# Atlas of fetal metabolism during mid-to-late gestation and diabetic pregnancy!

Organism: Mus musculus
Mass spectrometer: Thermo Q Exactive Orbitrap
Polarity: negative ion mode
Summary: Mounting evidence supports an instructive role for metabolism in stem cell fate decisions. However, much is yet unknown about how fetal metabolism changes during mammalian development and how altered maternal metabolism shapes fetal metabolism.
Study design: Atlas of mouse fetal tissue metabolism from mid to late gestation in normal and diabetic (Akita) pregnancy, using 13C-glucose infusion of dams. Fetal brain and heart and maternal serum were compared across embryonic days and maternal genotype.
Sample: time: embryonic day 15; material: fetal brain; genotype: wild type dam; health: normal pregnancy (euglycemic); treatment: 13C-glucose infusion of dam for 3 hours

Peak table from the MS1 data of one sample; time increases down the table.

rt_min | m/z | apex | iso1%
18.90 | 818.5584 | 1.8e4 | -
18.90 | 194.9356 | 1.6e4 | -
18.97 | 116.9546 | 2.0e5 | -
18.97 | 400.8141 | 1.2e5 | -
18.97 | 134.9686 | 1.2e5 | -
18.97 | 512.6832 | 1.1e5 | -
18.97 | 172.9158 | 1.1e5 | -
18.97 | 636.6841 | 1.0e5 | -
18.97 | 116.9526 | 9.8e4 | -
18.97 | 160.9414 | 9.1e4 | -
18.97 | 72.9621 | 9.0e4 | -
18.97 | 285.8531 | 8.5e4 | -
18.97 | 198.8948 | 7.4e4 | -
18.97 | 674.6394 | 6.9e4 | -
18.97 | 154.9649 | 6.7e4 | -
18.97 | 202.9002 | 6.4e4 | -
18.97 | 100.9631 | 5.9e4 | -
18.97 | 116.9492 | 5.5e4 | -
18.97 | 179.9093 | 5.5e4 | -
18.97 | 116.9662 | 4.9e4 | -
18.97 | 116.9516 | 4.4e4 | -
18.97 | 141.9533 | 3.7e4 | -
18.97 | 130.9737 | 3.6e4 | -
18.97 | 712.5949 | 3.5e4 | -
18.97 | 115.0151 | 3.4e4 | -
18.97 | 150.9456 | 3.3e4 | -
18.97 | 298.8750 | 3.3e4 | -
18.97 | 244.8920 | 3.2e4 | -
18.97 | 119.9595 | 3.1e4 | -
18.97 | 144.9529 | 3.1e4 | -
18.97 | 134.9240 | 3.0e4 | -
18.97 | 677.6423 | 3.0e4 | -
18.97 | 303.8250 | 3.0e4 | -
18.97 | 220.9717 | 3.0e4 | -
18.97 | 636.6189 | 2.9e4 | -
18.97 | 138.9900 | 2.8e4 | -
18.97 | 567.6955 | 2.7e4 | -
18.97 | 140.0182 | 2.7e4 | -
18.97 | 627.6652 | 2.5e4 | -
18.97 | 698.6198 | 2.3e4 | -
